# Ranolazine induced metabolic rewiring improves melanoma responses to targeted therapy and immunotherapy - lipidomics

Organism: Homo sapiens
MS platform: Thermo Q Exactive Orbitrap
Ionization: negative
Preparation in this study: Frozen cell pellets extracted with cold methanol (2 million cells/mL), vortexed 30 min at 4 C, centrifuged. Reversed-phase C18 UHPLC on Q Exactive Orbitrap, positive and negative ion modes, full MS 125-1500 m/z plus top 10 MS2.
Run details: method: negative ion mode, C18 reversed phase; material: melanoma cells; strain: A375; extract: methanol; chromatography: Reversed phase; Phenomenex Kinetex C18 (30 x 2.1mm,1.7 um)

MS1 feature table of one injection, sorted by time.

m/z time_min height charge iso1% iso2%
345.2285 1.20 1.4e4 - - -
361.2236 1.20 1.2e4 - - -
161.0347 1.20 8.3e3 - - -
391.1977 1.20 7.0e3 - - -
345.1920 1.20 6.4e3 - - -
209.0928 1.20 5.5e3 - - -
219.0069 1.21 1.4e4 - - -
387.1663 1.21 6.8e3 - - -
226.1447 1.21 6.1e3 - - -
271.9407 1.22 1.9e4 - - -
309.1709 1.22 7.0e3 - - -
318.9744 1.22 7.0e3 - - -
297.2073 1.22 7.8e3 - - -
433.2079 1.22 6.8e3 - - -
355.2129 1.22 6.7e3 - - -
207.9520 1.22 6.5e3 - - -
248.0801 1.23 4.2e4 2 24 -
393.9629 1.23 9.8e3 - - -
401.1818 1.23 7.0e3 - - -
209.0816 1.23 5.7e3 - - -
235.9862 1.24 1.0e4 - - -
203.0293 1.24 6.7e3 - - -
221.1544 1.24 6.7e3 - - -
475.2912 1.24 6.4e3 - - -
283.2808 1.24 6.4e3 - - -
297.2801 1.24 6.3e3 - - -
182.8560 1.24 6.3e3 - - -
142.0863 1.24 6.1e3 - - -
368.9769 1.25 8.4e4 1 8 -
412.9668 1.25 3.2e4 - - -
267.1603 1.25 7.8e3 - - -
127.0137 1.25 7.5e3 - - -
343.1400 1.25 7.3e3 - - -
445.2079 1.25 6.6e3 - - -
221.1293 1.25 5.9e3 - - -
255.2219 1.25 1.4e4 - - -
192.9808 1.25 1.3e4 - - -
226.0243 1.25 8.6e3 - - -
162.9129 1.25 6.7e3 - - -
239.9722 1.25 6.7e3 - - -
